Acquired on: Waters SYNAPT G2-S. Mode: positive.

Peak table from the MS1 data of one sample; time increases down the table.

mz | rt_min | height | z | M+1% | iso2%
220.180 | 4.22 | 1.2e2 | - | - | -
189.945 | 4.22 | 1.2e2 | - | - | -
296.841 | 4.22 | 1.1e2 | - | - | -
184.925 | 4.22 | 1.1e2 | - | - | -
171.978 | 4.22 | 1.0e2 | - | - | -
160.969 | 4.22 | 9.9e1 | - | - | -
153.998 | 4.24 | 3.6e2 | - | - | -
286.891 | 4.24 | 1.2e2 | - | - | -
183.924 | 4.24 | 1.0e2 | - | - | -
158.971 | 4.25 | 2.4e2 | - | - | -
126.956 | 4.25 | 1.2e2 | - | - | -
225.133 | 4.25 | 1.0e2 | - | - | -
153.066 | 4.25 | 1.0e2 | - | - | -
272.930 | 4.27 | 1.4e2 | - | - | -
297.873 | 4.27 | 1.4e2 | - | - | -
256.899 | 4.27 | 1.2e2 | - | - | -
380.225 | 4.27 | 1.0e2 | - | - | -
328.878 | 4.27 | 1.0e2 | - | - | -
125.107 | 4.30 | 1.5e2 | - | - | -
144.081 | 4.30 | 1.4e2 | - | - | -
225.912 | 4.30 | 1.4e2 | - | - | -
299.923 | 4.30 | 1.1e2 | - | - | -
129.953 | 4.30 | 1.1e2 | - | - | -
257.147 | 4.32 | 8.6e2 | - | - | -
282.220 | 4.32 | 2.2e2 | - | - | -
220.934 | 4.32 | 1.6e2 | - | - | -
295.192 | 4.32 | 1.6e2 | - | - | -
137.987 | 4.32 | 1.5e2 | - | - | -
276.895 | 4.32 | 1.4e2 | - | - | -
157.963 | 4.32 | 1.4e2 | - | - | -
201.109 | 4.32 | 1.1e2 | - | - | -
131.084 | 4.32 | 1.0e2 | - | - | -
261.131 | 4.33 | 2.8e3 | 1 | 14 | -
156.077 | 4.33 | 1.5e2 | - | - | -
284.206 | 4.33 | 1.3e2 | - | - | -
221.162 | 4.33 | 1.1e2 | - | - | -
270.887 | 4.33 | 1.1e2 | - | - | -
239.149 | 4.35 | 3.2e2 | - | - | -
309.203 | 4.35 | 2.1e2 | - | - | -
275.889 | 4.35 | 1.5e2 | - | - | -
247.894 | 4.35 | 1.5e2 | - | - | -
268.913 | 4.37 | 2.1e2 | - | - | -
322.156 | 4.37 | 1.3e2 | - | - | -
259.115 | 4.37 | 1.1e2 | - | - | -
160.965 | 4.37 | 1.1e2 | - | - | -
375.852 | 4.37 | 1.0e2 | - | - | -
303.140 | 4.38 | 3.0e2 | - | - | -
247.943 | 4.38 | 1.5e2 | - | - | -
337.128 | 4.38 | 1.3e2 | - | - | -
167.020 | 4.38 | 1.2e2 | - | - | -
158.975 | 4.38 | 1.0e2 | - | - | -
295.843 | 4.38 | 1.0e2 | - | - | -
232.943 | 4.40 | 2.0e2 | - | - | -
308.867 | 4.40 | 1.6e2 | - | - | -
218.910 | 4.40 | 1.0e2 | - | - | -
157.083 | 4.42 | 4.6e2 | - | - | -
276.900 | 4.42 | 1.8e2 | - | - | -
337.124 | 4.42 | 1.5e2 | - | - | -
210.940 | 4.42 | 1.4e2 | - | - | -
195.122 | 4.42 | 1.4e2 | - | - | -
128.986 | 4.42 | 1.3e2 | - | - | -
290.076 | 4.42 | 1.2e2 | - | - | -
272.880 | 4.42 | 1.2e2 | - | - | -
321.152 | 4.45 | 7.0e2 | - | - | -
275.111 | 4.45 | 1.4e2 | - | - | -
228.233 | 4.46 | 4.4e2 | - | - | -
114.091 | 4.46 | 2.0e2 | - | - | -
132.977 | 4.46 | 1.5e2 | - | - | -
187.925 | 4.46 | 1.1e2 | - | - | -
110.009 | 4.46 | 1.1e2 | - | - | -
344.228 | 4.48 | 1.4e2 | - | - | -
171.978 | 4.48 | 1.4e2 | - | - | -
140.995 | 4.48 | 1.2e2 | - | - | -
212.964 | 4.48 | 1.2e2 | - | - | -
237.222 | 4.48 | 1.0e2 | - | - | -
284.897 | 4.50 | 2.2e2 | - | - | -
303.142 | 4.50 | 2.0e2 | - | - | -
458.903 | 4.50 | 2.0e2 | - | - | -
217.956 | 4.50 | 1.9e2 | - | - | -
231.899 | 4.50 | 1.5e2 | - | - | -
168.956 | 4.50 | 1.3e2 | - | - | -
206.929 | 4.50 | 1.2e2 | - | - | -
163.000 | 4.50 | 1.2e2 | - | - | -
273.890 | 4.50 | 1.2e2 | - | - | -
247.898 | 4.50 | 1.0e2 | - | - | -
158.097 | 4.51 | 7.4e2 | - | - | -
160.967 | 4.51 | 1.3e2 | - | - | -
207.946 | 4.51 | 1.2e2 | - | - | -
296.844 | 4.51 | 1.2e2 | - | - | -
119.088 | 4.51 | 1.2e2 | - | - | -
194.941 | 4.51 | 1.2e2 | - | - | -
171.014 | 4.51 | 1.1e2 | - | - | -
272.876 | 4.51 | 1.1e2 | - | - | -
220.180 | 4.51 | 1.1e2 | - | - | -
153.003 | 4.53 | 2.3e2 | - | - | -
197.989 | 4.53 | 1.8e2 | - | - | -
270.917 | 4.53 | 1.5e2 | - | - | -
203.939 | 4.53 | 1.5e2 | - | - | -
208.956 | 4.53 | 1.4e2 | - | - | -
218.930 | 4.53 | 1.4e2 | - | - | -
147.031 | 4.53 | 1.3e2 | - | - | -
172.976 | 4.55 | 1.9e2 | - | - | -
311.129 | 4.55 | 1.7e2 | - | - | -
234.934 | 4.55 | 1.6e2 | - | - | -
190.945 | 4.55 | 1.5e2 | - | - | -
262.862 | 4.55 | 1.2e2 | - | - | -
175.973 | 4.55 | 1.2e2 | - | - | -
183.933 | 4.55 | 1.2e2 | - | - | -
130.159 | 4.56 | 4.7e2 | - | - | -
233.184 | 4.56 | 4.1e2 | - | - | -
475.326 | 4.56 | 2.5e2 | - | - | -
181.934 | 4.56 | 1.6e2 | - | - | -
159.100 | 4.56 | 1.5e2 | - | - | -
245.099 | 4.56 | 1.5e2 | - | - | -
291.865 | 4.56 | 1.2e2 | - | - | -
219.056 | 4.59 | 5.0e2 | - | - | -
234.951 | 4.59 | 2.2e2 | - | - | -
293.109 | 4.59 | 1.5e2 | - | - | -
230.958 | 4.59 | 1.5e2 | - | - | -
132.003 | 4.59 | 1.4e2 | - | - | -
158.977 | 4.59 | 1.2e2 | - | - | -
213.161 | 4.59 | 1.2e2 | - | - | -
141.936 | 4.59 | 1.1e2 | - | - | -
206.154 | 4.61 | 2.2e2 | - | - | -
209.943 | 4.61 | 1.7e2 | - | - | -
272.930 | 4.61 | 1.6e2 | - | - | -
141.072 | 4.61 | 1.3e2 | - | - | -
228.178 | 4.63 | 1.5e3 | 1 | 14 | -
209.165 | 4.63 | 1.3e3 | 1 | 23 | -
225.110 | 4.63 | 2.8e2 | - | - | -
153.959 | 4.63 | 1.8e2 | - | - | -
157.974 | 4.63 | 1.2e2 | - | - | -
220.112 | 4.63 | 1.2e2 | - | - | -
210.905 | 4.63 | 1.1e2 | - | - | -
234.185 | 4.63 | 1.0e2 | - | - | -
157.961 | 4.63 | 1.0e2 | - | - | -
231.120 | 4.64 | 2.4e2 | - | - | -
165.902 | 4.64 | 1.6e2 | - | - | -
195.961 | 4.64 | 1.3e2 | - | - | -
206.948 | 4.64 | 1.1e2 | - | - | -
178.991 | 4.64 | 1.0e2 | - | - | -
296.905 | 4.66 | 1.7e2 | - | - | -
218.108 | 4.66 | 1.6e2 | - | - | -
143.960 | 4.66 | 1.3e2 | - | - | -
223.907 | 4.66 | 1.2e2 | - | - | -
126.970 | 4.66 | 1.1e2 | - | - | -
191.143 | 4.66 | 1.0e2 | - | - | -
100.112 | 4.68 | 7.4e2 | - | - | -
202.043 | 4.68 | 1.4e2 | - | - | -
100.076 | 4.68 | 1.4e2 | - | - | -
276.904 | 4.68 | 1.4e2 | - | - | -
220.179 | 4.68 | 1.3e2 | - | - | -
391.282 | 4.68 | 1.3e2 | - | - | -
199.942 | 4.68 | 1.3e2 | - | - | -
277.125 | 4.68 | 1.2e2 | - | - | -
527.243 | 4.68 | 1.2e2 | - | - | -
144.997 | 4.69 | 1.9e2 | - | - | -
284.178 | 4.69 | 1.3e2 | - | - | -
154.991 | 4.71 | 3.0e2 | - | - | -
319.136 | 4.71 | 2.1e2 | - | - | -
210.941 | 4.71 | 1.6e2 | - | - | -
259.895 | 4.71 | 1.5e2 | - | - | -
231.899 | 4.71 | 1.4e2 | - | - | -
129.954 | 4.71 | 1.2e2 | - | - | -
119.049 | 4.71 | 1.2e2 | - | - | -
186.901 | 4.71 | 1.1e2 | - | - | -
290.860 | 4.71 | 1.1e2 | - | - | -
142.966 | 4.74 | 1.9e2 | - | - | -
161.066 | 4.74 | 1.5e2 | - | - | -
218.108 | 4.74 | 1.5e2 | - | - | -
147.031 | 4.74 | 1.4e2 | - | - | -
133.085 | 4.74 | 1.3e2 | - | - | -
269.919 | 4.74 | 1.0e2 | - | - | -
177.113 | 4.74 | 1.0e2 | - | - | -
321.130 | 4.76 | 7.3e2 | 1 | 22 | -
283.174 | 4.76 | 7.2e2 | - | - | -
328.233 | 4.76 | 4.8e2 | - | - | -
233.073 | 4.76 | 1.8e2 | - | - | -
223.094 | 4.76 | 1.5e2 | - | - | -
284.893 | 4.77 | 2.0e2 | - | - | -
172.953 | 4.77 | 1.7e2 | - | - | -
212.963 | 4.77 | 1.2e2 | - | - | -
242.922 | 4.77 | 1.1e2 | - | - | -
366.235 | 4.77 | 1.1e2 | - | - | -
347.858 | 4.77 | 1.1e2 | - | - | -
318.053 | 4.79 | 1.6e2 | - | - | -
156.890 | 4.79 | 1.2e2 | - | - | -
221.895 | 4.79 | 1.1e2 | - | - | -
170.963 | 4.81 | 1.9e2 | - | - | -
235.169 | 4.81 | 1.6e2 | - | - | -
203.939 | 4.81 | 1.5e2 | - | - | -
215.089 | 4.81 | 1.4e2 | - | - | -
250.954 | 4.81 | 1.4e2 | - | - | -
287.888 | 4.81 | 1.2e2 | - | - | -
132.976 | 4.81 | 1.2e2 | - | - | -
393.219 | 4.81 | 1.1e2 | - | - | -
381.153 | 4.82 | 3.6e2 | - | - | -
201.109 | 4.82 | 2.8e2 | - | - | -
388.253 | 4.82 | 1.9e2 | - | - | -
158.970 | 4.82 | 1.8e2 | - | - | -
195.122 | 4.82 | 1.7e2 | - | - | -
170.991 | 4.82 | 1.6e2 | - | - | -
195.967 | 4.82 | 1.2e2 | - | - | -
273.892 | 4.82 | 1.0e2 | - | - | -
365.178 | 4.84 | 1.0e3 | 1 | 20 | -
381.148 | 4.84 | 2.2e2 | - | - | -
142.961 | 4.84 | 2.0e2 | - | - | -
125.003 | 4.84 | 1.4e2 | - | - | -
205.931 | 4.84 | 1.4e2 | - | - | -
288.918 | 4.84 | 1.1e2 | - | - | -
234.932 | 4.86 | 1.9e2 | - | - | -
391.284 | 4.86 | 1.5e2 | - | - | -
171.977 | 4.86 | 1.4e2 | - | - | -
145.989 | 4.86 | 1.3e2 | - | - | -
282.981 | 4.86 | 1.2e2 | - | - | -
225.914 | 4.86 | 1.2e2 | - | - | -
336.868 | 4.86 | 1.1e2 | - | - | -
181.929 | 4.86 | 1.0e2 | - | - | -
144.997 | 4.89 | 1.5e2 | - | - | -
293.111 | 4.89 | 1.1e2 | - | - | -
189.945 | 4.89 | 9.9e1 | - | - | -
165.983 | 4.90 | 1.5e2 | - | - | -
195.088 | 4.92 | 3.8e2 | - | - | -
195.120 | 4.92 | 1.8e2 | - | - | -
348.886 | 4.92 | 1.6e2 | - | - | -
111.092 | 4.92 | 1.5e2 | - | - | -
112.053 | 4.92 | 1.2e2 | - | - | -
140.993 | 4.92 | 1.2e2 | - | - | -
125.108 | 4.92 | 1.2e2 | - | - | -
237.907 | 4.92 | 1.1e2 | - | - | -
156.079 | 4.92 | 1.1e2 | - | - | -
240.886 | 4.92 | 1.0e2 | - | - | -
280.872 | 4.94 | 2.6e2 | - | - | -
209.943 | 4.94 | 1.8e2 | - | - | -
142.963 | 4.94 | 1.4e2 | - | - | -
170.990 | 4.95 | 2.1e2 | - | - | -
206.920 | 4.95 | 1.7e2 | - | - | -
320.207 | 4.95 | 1.6e2 | - | - | -
304.212 | 4.95 | 1.4e2 | - | - | -
213.965 | 4.95 | 1.0e2 | - | - | -
208.134 | 4.97 | 1.3e2 | - | - | -
277.872 | 4.97 | 1.3e2 | - | - | -
121.969 | 4.97 | 1.2e2 | - | - | -
168.954 | 4.97 | 1.1e2 | - | - | -
210.948 | 4.99 | 1.6e2 | - | - | -
276.895 | 4.99 | 1.6e2 | - | - | -
153.003 | 4.99 | 1.4e2 | - | - | -
237.938 | 4.99 | 1.3e2 | - | - | -
201.110 | 4.99 | 1.3e2 | - | - | -
198.939 | 4.99 | 1.2e2 | - | - | -
264.898 | 4.99 | 1.1e2 | - | - | -
281.051 | 4.99 | 1.1e2 | - | - | -
183.913 | 5.00 | 2.2e2 | - | - | -
195.958 | 5.00 | 1.9e2 | - | - | -
189.002 | 5.00 | 1.7e2 | - | - | -
181.932 | 5.00 | 1.5e2 | - | - | -
187.923 | 5.00 | 1.2e2 | - | - | -
213.109 | 5.03 | 4.2e2 | - | - | -
313.905 | 5.03 | 1.7e2 | - | - | -
297.878 | 5.03 | 1.6e2 | - | - | -
129.979 | 5.03 | 1.6e2 | - | - | -
185.115 | 5.03 | 1.4e2 | - | - | -
174.900 | 5.03 | 1.3e2 | - | - | -
236.028 | 5.05 | 2.5e2 | - | - | -
197.989 | 5.05 | 1.9e2 | - | - | -
133.928 | 5.05 | 1.6e2 | - | - | -
196.002 | 5.05 | 1.5e2 | - | - | -
296.904 | 5.05 | 1.3e2 | - | - | -
245.894 | 5.05 | 1.2e2 | - | - | -
220.874 | 5.05 | 1.1e2 | - | - | -
327.074 | 5.07 | 1.3e3 | 1 | 11 | 49
381.122 | 5.07 | 2.3e2 | - | - | -
213.888 | 5.07 | 2.0e2 | - | - | -
369.081 | 5.07 | 1.9e2 | - | - | -
154.932 | 5.07 | 1.8e2 | - | - | -
209.928 | 5.07 | 1.6e2 | - | - | -
147.030 | 5.07 | 1.4e2 | - | - | -
203.107 | 5.07 | 1.1e2 | - | - | -
363.046 | 5.07 | 1.0e2 | - | - | -
264.873 | 5.07 | 1.0e2 | - | - | -
289.126 | 5.08 | 2.5e2 | - | - | -
414.269 | 5.08 | 2.1e2 | - | - | -
238.025 | 5.08 | 1.7e2 | - | - | -
155.126 | 5.08 | 1.6e2 | - | - | -
369.086 | 5.08 | 1.4e2 | - | - | -
218.938 | 5.08 | 1.2e2 | - | - | -
199.942 | 5.08 | 1.1e2 | - | - | -
286.893 | 5.08 | 1.1e2 | - | - | -
365.156 | 5.10 | 1.7e3 | 1 | 15 | 9
213.922 | 5.10 | 3.6e2 | - | - | -
233.071 | 5.10 | 3.0e2 | - | - | -
259.114 | 5.10 | 1.8e2 | - | - | -
126.969 | 5.10 | 1.8e2 | - | - | -
206.948 | 5.10 | 1.5e2 | - | - | -
212.919 | 5.10 | 1.3e2 | - | - | -
165.990 | 5.10 | 1.2e2 | - | - | -
327.201 | 5.12 | 1.6e3 | 1 | 18 | -
171.099 | 5.12 | 1.4e3 | 1 | 11 | -
372.259 | 5.12 | 1.2e3 | 1 | 19 | -
344.227 | 5.12 | 3.3e2 | - | - | -
200.972 | 5.12 | 2.5e2 | - | - | -
143.997 | 5.12 | 1.9e2 | - | - | -
217.860 | 5.12 | 1.6e2 | - | - | -
161.132 | 5.12 | 1.4e2 | - | - | -
208.957 | 5.12 | 1.3e2 | - | - | -
186.185 | 5.12 | 1.2e2 | - | - | -
100.076 | 5.12 | 1.2e2 | - | - | -
177.113 | 5.12 | 1.0e2 | - | - | -
268.923 | 5.12 | 1.0e2 | - | - | -
133.086 | 5.13 | 2.2e2 | - | - | -
192.138 | 5.13 | 1.9e2 | - | - | -
234.947 | 5.13 | 1.6e2 | - | - | -
212.964 | 5.13 | 1.6e2 | - | - | -
160.965 | 5.13 | 1.5e2 | - | - | -
270.886 | 5.13 | 1.4e2 | - | - | -
221.163 | 5.13 | 1.4e2 | - | - | -
128.970 | 5.13 | 1.2e2 | - | - | -
154.982 | 5.13 | 1.1e2 | - | - | -
409.203 | 5.15 | 8.8e2 | 1 | 22 | -
275.145 | 5.15 | 3.0e2 | - | - | -
391.193 | 5.15 | 2.6e2 | - | - | -
432.280 | 5.15 | 2.4e2 | - | - | -
276.907 | 5.15 | 2.0e2 | - | - | -
195.967 | 5.15 | 1.8e2 | - | - | -
423.220 | 5.15 | 1.8e2 | - | - | -
283.174 | 5.15 | 1.4e2 | - | - | -
295.838 | 5.15 | 1.3e2 | - | - | -
121.971 | 5.15 | 1.3e2 | - | - | -
265.901 | 5.15 | 1.2e2 | - | - | -
169.087 | 5.15 | 1.1e2 | - | - | -
295.897 | 5.15 | 1.1e2 | - | - | -
425.177 | 5.18 | 3.0e2 | - | - | -
363.163 | 5.18 | 3.0e2 | - | - | -
162.937 | 5.18 | 1.6e2 | - | - | -
145.990 | 5.18 | 1.6e2 | - | - | -
404.248 | 5.18 | 1.6e2 | - | - | -
180.948 | 5.18 | 1.1e2 | - | - | -
385.142 | 5.20 | 1.9e2 | - | - | -
210.939 | 5.20 | 1.3e2 | - | - | -
239.149 | 5.20 | 1.1e2 | - | - | -
233.911 | 5.20 | 1.1e2 | - | - | -
156.890 | 5.20 | 1.0e2 | - | - | -
254.117 | 5.21 | 3.1e2 | - | - | -
217.956 | 5.21 | 1.9e2 | - | - | -
139.050 | 5.21 | 1.7e2 | - | - | -
210.950 | 5.21 | 1.6e2 | - | - | -
210.169 | 5.21 | 1.2e2 | - | - | -
168.013 | 5.21 | 1.2e2 | - | - | -
178.991 | 5.21 | 1.2e2 | - | - | -
159.101 | 5.21 | 1.1e2 | - | - | -
175.970 | 5.23 | 1.6e2 | - | - | -
150.027 | 5.23 | 1.3e2 | - | - | -
245.078 | 5.23 | 1.3e2 | - | - | -
304.900 | 5.23 | 1.1e2 | - | - | -
199.151 | 5.25 | 2.8e2 | - | - | -
197.988 | 5.25 | 2.2e2 | - | - | -
231.121 | 5.25 | 1.4e2 | - | - | -
208.983 | 5.25 | 1.1e2 | - | - | -
228.895 | 5.25 | 1.0e2 | - | - | -
280.871 | 5.26 | 2.4e2 | - | - | -
111.092 | 5.26 | 1.6e2 | - | - | -
286.889 | 5.26 | 1.6e2 | - | - | -
257.100 | 5.26 | 1.5e2 | - | - | -
278.098 | 5.26 | 1.3e2 | - | - | -
340.259 | 5.28 | 6.1e2 | 1 | 24 | -
218.929 | 5.28 | 1.8e2 | - | - | -
223.905 | 5.28 | 1.7e2 | - | - | -
158.973 | 5.28 | 1.3e2 | - | - | -
183.933 | 5.28 | 1.1e2 | - | - | -
194.937 | 5.28 | 1.0e2 | - | - | -
362.241 | 5.30 | 1.1e3 | 1 | 22 | -
378.215 | 5.30 | 2.4e2 | - | - | -
144.994 | 5.30 | 1.7e2 | - | - | -
234.951 | 5.30 | 1.6e2 | - | - | -
213.158 | 5.30 | 1.6e2 | - | - | -
192.949 | 5.30 | 1.5e2 | - | - | -
223.987 | 5.30 | 1.5e2 | - | - | -
217.129 | 5.30 | 1.4e2 | - | - | -
220.180 | 5.30 | 1.4e2 | - | - | -
143.980 | 5.30 | 1.3e2 | - | - | -
189.944 | 5.30 | 1.1e2 | - | - | -
277.096 | 5.33 | 7.5e2 | 1 | 18 | -
124.957 | 5.33 | 1.7e2 | - | - | -
291.868 | 5.33 | 1.5e2 | - | - | -
273.127 | 5.33 | 1.2e2 | - | - | -
225.110 | 5.33 | 1.1e2 | - | - | -
163.000 | 5.33 | 1.1e2 | - | - | -
207.985 | 5.34 | 9.3e2 | 1 | 14 | -
239.956 | 5.34 | 1.3e2 | - | - | -
191.144 | 5.34 | 1.1e2 | - | - | -
203.050 | 5.34 | 1.0e2 | - | - | -
457.266 | 5.36 | 3.2e2 | - | - | -
275.887 | 5.36 | 2.0e2 | - | - | -
258.150 | 5.36 | 1.6e2 | - | - | -
233.098 | 5.36 | 1.3e2 | - | - | -
117.935 | 5.36 | 1.2e2 | - | - | -
128.986 | 5.36 | 1.0e2 | - | - | -
196.915 | 5.38 | 1.8e2 | - | - | -
251.125 | 5.38 | 1.6e2 | - | - | -
218.927 | 5.38 | 1.4e2 | - | - | -
